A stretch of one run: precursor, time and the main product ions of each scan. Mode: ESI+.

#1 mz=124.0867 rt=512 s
  123.0741,70
  123.0925,197
  123.9639,60
  124.0422,88
  124.0860,999

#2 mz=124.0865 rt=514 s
  123.0937,135
  124.0295,106
  124.0865,999

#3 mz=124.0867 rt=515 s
  86.0234,132
  124.0869,999

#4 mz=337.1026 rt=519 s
  157.1214,160
  190.8962,191
  304.3097,130
  319.1359,214
  337.1049,999

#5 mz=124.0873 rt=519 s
  123.0875,70
  123.1118,92
  124.0216,85
  124.0868,999

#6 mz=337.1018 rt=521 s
  83.0843,210
  101.0516,152
  190.9072,224
  221.1171,152
  224.9985,123
  303.3101,275
  320.3004,145
  335.1893,224
  337.1038,999

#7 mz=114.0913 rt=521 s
  113.0831,168
  114.0917,999
  114.3190,97

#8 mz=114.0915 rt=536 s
  114.0594,151
  114.0908,999
  114.1296,63

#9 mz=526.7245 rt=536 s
  103.0675,181
  117.0973,188
  176.0311,235
  184.8936,141
  190.1101,154
  190.9036,999
  191.8853,127
  192.9074,201
  193.0817,174
  208.9154,248
  209.9112,309
  231.9306,134
  257.1058,228
  396.9005,181
  485.7129,181
  508.7093,154
  522.5968,148
  523.6101,141

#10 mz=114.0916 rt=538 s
  114.0924,999
  114.1167,144

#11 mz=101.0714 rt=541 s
  101.0701,999
  101.1037,301

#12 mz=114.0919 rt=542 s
  99.6949,39
  114.0910,999

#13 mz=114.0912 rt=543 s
  96.0815,217
  114.0925,999

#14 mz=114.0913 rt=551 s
  96.0815,154
  97.1032,120
  103.9469,131
  114.0930,999

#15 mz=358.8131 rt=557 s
  163.0730,207
  190.9001,311
  219.0874,104
  230.9823,118
  253.1900,222
  255.1680,141
  301.0634,163
  310.8269,133
  311.2132,141
  357.1439,126
  357.2226,999

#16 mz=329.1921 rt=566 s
  162.9054,545
  186.2067,477
  222.8591,522
  262.9247,500
  276.2118,500
  287.1879,545
  327.2054,500
  327.2144,431
  327.2287,704
  327.2597,363
  329.1958,999

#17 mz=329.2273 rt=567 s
  149.0527,636
  194.8680,757
  215.0620,545
  235.8964,999
  287.8666,333
  327.2099,575

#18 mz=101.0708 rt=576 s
  100.0650,119
  100.4459,144
  101.0550,194
  101.0704,999

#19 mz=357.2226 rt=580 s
  157.0845,110
  163.0784,182
  190.9028,105
  191.9066,100
  241.0511,86
  283.1528,105
  290.9433,72
  311.2035,29
  312.2231,105
  313.2233,115
  314.3486,86
  319.0551,86
  323.8001,62
  355.1417,91
  355.2502,96
  355.2775,153
  357.2249,999

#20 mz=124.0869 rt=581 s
  123.0680,26
  123.0938,164
  123.9666,27
  124.0342,53
  124.0878,999
  124.1174,43
  124.1418,57
  124.1595,14

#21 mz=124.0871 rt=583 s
  123.0906,131
  123.1098,58
  123.9620,66
  124.0135,71
  124.0307,81
  124.0873,999

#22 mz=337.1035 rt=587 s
  101.0616,170
  165.9798,108
  187.1043,176
  190.9016,125
  219.0224,125
  281.1448,108
  294.3218,85
  319.2426,97
  322.2028,119
  334.7044,85
  335.1454,114
  337.1049,999

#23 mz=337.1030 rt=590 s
  80.9402,91
  133.0839,97
  161.9055,129
  184.8912,140
  190.9185,124
  208.8836,97
  217.0820,156
  243.9442,81
  244.8439,107
  281.1488,134
  289.1353,97
  300.8151,124
  319.2967,156
  335.1498,113
  335.1826,113
  337.1028,999

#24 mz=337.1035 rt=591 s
  80.9510,158
  225.1364,105
  236.0925,145
  270.9910,151
  281.1356,92
  290.1013,118
  302.2227,197
  302.8011,125
  328.0747,171
  335.0005,145
  337.1042,999

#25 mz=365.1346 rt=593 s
  80.9437,224
  82.9465,198
  101.0758,258
  158.9618,284
  193.1317,129
  198.8638,198
  206.9023,215
  208.8893,172
  217.0819,224
  226.9567,146
  249.9180,138
  304.9706,250
  307.1481,155
  346.2134,198
  365.1381,999

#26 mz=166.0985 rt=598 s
  121.0810,999
  123.0921,690
  124.0818,618
  125.0803,666
  148.0891,500
  149.1087,642

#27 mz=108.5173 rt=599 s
  88.0055,999
  89.0040,837
  98.0133,864
  98.9619,891

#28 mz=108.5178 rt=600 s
  74.9388,217
  83.0897,232
  87.0057,333
  88.0091,248
  88.9495,178
  89.0077,201
  89.9618,287
  98.0129,999
  100.0153,294
  100.9595,147

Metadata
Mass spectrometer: maXis
Method: reverse phase C18, positive ESI, Maxis Impact II
Run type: blank
Title: Lululemon clothes study
